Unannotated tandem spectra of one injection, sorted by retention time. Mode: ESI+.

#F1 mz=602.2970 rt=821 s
peaks = [
    (602.2978, 11),
    (600.2864, 7),
    (475.2314, 6),
    (474.2263, 5),
    (473.2221, 15),
    (287.1573, 6),
    (142.0504, 4),
    (129.0742, 8),
    (128.0709, 100)
]

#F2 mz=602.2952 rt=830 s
peaks = [
    (602.2961, 10),
    (600.2852, 11),
    (475.2308, 6),
    (473.2214, 11),
    (287.1576, 5),
    (142.0497, 5),
    (129.0742, 7),
    (128.0709, 100)
]

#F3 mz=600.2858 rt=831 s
peaks = [
    (600.2865, 11),
    (475.2344, 10),
    (474.2244, 5),
    (473.2212, 15),
    (287.1583, 6),
    (142.0508, 5),
    (129.0745, 5),
    (128.0709, 100)
]

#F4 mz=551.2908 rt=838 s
peaks = [
    (551.2913, 97),
    (549.3115, 4),
    (535.2814, 6),
    (534.2831, 31),
    (533.2802, 100)
]

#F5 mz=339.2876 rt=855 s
peaks = [
    (339.2874, 100),
    (126.0551, 5)
]

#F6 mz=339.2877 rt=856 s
peaks = [
    (339.2870, 100),
    (126.0553, 4)
]

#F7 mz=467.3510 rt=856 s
peaks = [
    (467.3495, 100),
    (465.3334, 11)
]

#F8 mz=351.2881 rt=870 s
peaks = [
    (351.2863, 100),
    (349.2732, 30),
    (179.1427, 27),
    (123.0806, 5)
]

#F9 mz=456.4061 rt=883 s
peaks = [
    (456.4050, 100),
    (85.0288, 45)
]

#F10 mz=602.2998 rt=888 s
peaks = [
    (602.2963, 11),
    (600.2842, 9),
    (475.2314, 10),
    (473.2201, 12),
    (449.3994, 4),
    (287.1557, 7),
    (142.0485, 4),
    (129.0740, 8),
    (128.0705, 100)
]

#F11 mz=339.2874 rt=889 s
peaks = [
    (339.2868, 100),
    (126.0550, 5)
]

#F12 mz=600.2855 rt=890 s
peaks = [
    (600.2834, 11),
    (475.2343, 8),
    (474.2263, 5),
    (473.2211, 13),
    (287.1565, 7),
    (142.0502, 5),
    (129.0732, 6),
    (128.0708, 100)
]

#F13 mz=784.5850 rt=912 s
peaks = [
    (784.5823, 45),
    (782.4951, 10),
    (627.4597, 9),
    (601.5169, 6),
    (579.5355, 9),
    (524.5128, 10),
    (523.5090, 26),
    (184.0735, 100),
    (168.0784, 5),
    (146.9818, 59),
    (86.0968, 11)
]

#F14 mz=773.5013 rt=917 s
peaks = [
    (773.4970, 8),
    (639.4036, 4),
    (579.3833, 6),
    (185.0769, 5),
    (184.0733, 100),
    (149.0965, 15),
    (127.1121, 5),
    (110.1047, 5),
    (109.1014, 37)
]

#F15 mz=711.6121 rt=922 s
peaks = [
    (537.5240, 4),
    (381.2983, 11),
    (354.3067, 19),
    (353.3030, 100)
]

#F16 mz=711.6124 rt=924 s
peaks = [
    (537.5253, 7),
    (381.2981, 11),
    (354.3068, 21),
    (353.3032, 100)
]

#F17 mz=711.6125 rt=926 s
peaks = [
    (709.6075, 4),
    (538.5270, 4),
    (537.5244, 9),
    (381.2986, 12),
    (354.3068, 21),
    (353.3027, 100),
    (115.0867, 5)
]

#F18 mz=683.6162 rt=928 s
peaks = [
    (680.6029, 12),
    (354.3066, 21),
    (353.3030, 100),
    (115.0869, 9)
]

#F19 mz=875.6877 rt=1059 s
peaks = [
    (875.6893, 7),
    (451.3461, 5),
    (450.3423, 31),
    (449.3388, 100),
    (447.3236, 11),
    (184.0729, 5)
]

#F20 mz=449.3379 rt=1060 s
peaks = [
    (449.3382, 100),
    (447.3228, 56)
]

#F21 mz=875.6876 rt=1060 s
peaks = [
    (875.6847, 5),
    (873.6724, 10),
    (451.3450, 4),
    (450.3420, 30),
    (449.3385, 100),
    (448.3266, 24),
    (447.3229, 67),
    (184.0725, 7)
]

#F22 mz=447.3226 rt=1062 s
peaks = [
    (447.3231, 100)
]

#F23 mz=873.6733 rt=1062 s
peaks = [
    (873.6712, 7),
    (871.6584, 6),
    (870.7316, 6),
    (450.3419, 14),
    (449.3381, 50),
    (448.3269, 30),
    (447.3232, 100),
    (410.3491, 5),
    (409.3446, 5),
    (408.3338, 5),
    (184.0729, 49)
]

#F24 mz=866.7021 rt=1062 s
peaks = [
    (449.3386, 4),
    (447.3236, 15),
    (442.3673, 8),
    (441.2968, 4),
    (410.3498, 4),
    (409.3450, 19),
    (408.3342, 29),
    (407.3306, 100),
    (185.0757, 4),
    (184.0726, 41)
]

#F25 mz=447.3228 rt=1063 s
peaks = [
    (447.3228, 100)
]

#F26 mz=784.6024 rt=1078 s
peaks = [
    (784.6060, 23),
    (185.0756, 5),
    (184.0729, 100),
    (146.9811, 14),
    (132.1011, 6),
    (104.1068, 26),
    (86.0961, 4)
]

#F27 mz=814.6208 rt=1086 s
peaks = [
    (814.6215, 24),
    (185.0757, 4),
    (184.0726, 100),
    (104.1066, 7)
]

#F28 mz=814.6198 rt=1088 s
peaks = [
    (814.6219, 15),
    (185.0759, 5),
    (184.0727, 100),
    (104.1065, 5)
]

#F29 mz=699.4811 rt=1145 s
peaks = [
    (699.4813, 100),
    (697.6455, 16),
    (614.4482, 10),
    (613.4454, 27),
    (527.4077, 6),
    (474.3797, 9),
    (460.3640, 8),
    (236.1495, 10),
    (162.1126, 4)
]

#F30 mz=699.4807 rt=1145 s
peaks = [
    (699.4810, 100),
    (697.6450, 17),
    (614.4483, 12),
    (613.4443, 35),
    (527.4109, 7),
    (475.3817, 6),
    (474.3789, 21),
    (461.3664, 5),
    (460.3632, 10),
    (236.1482, 14),
    (162.1119, 6),
    (144.1010, 5)
]

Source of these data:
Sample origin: Corallistidae (sponge)
Preparation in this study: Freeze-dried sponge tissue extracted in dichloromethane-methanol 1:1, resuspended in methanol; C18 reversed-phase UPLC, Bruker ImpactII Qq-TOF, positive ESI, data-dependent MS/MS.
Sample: method: C18 reversed phase, positive ESI, Bruker ImpactII Qq-TOF; extract: dichloromethane-methanol (1:1); setting: Solomon Islands; material: frozen sponge tissue
Title: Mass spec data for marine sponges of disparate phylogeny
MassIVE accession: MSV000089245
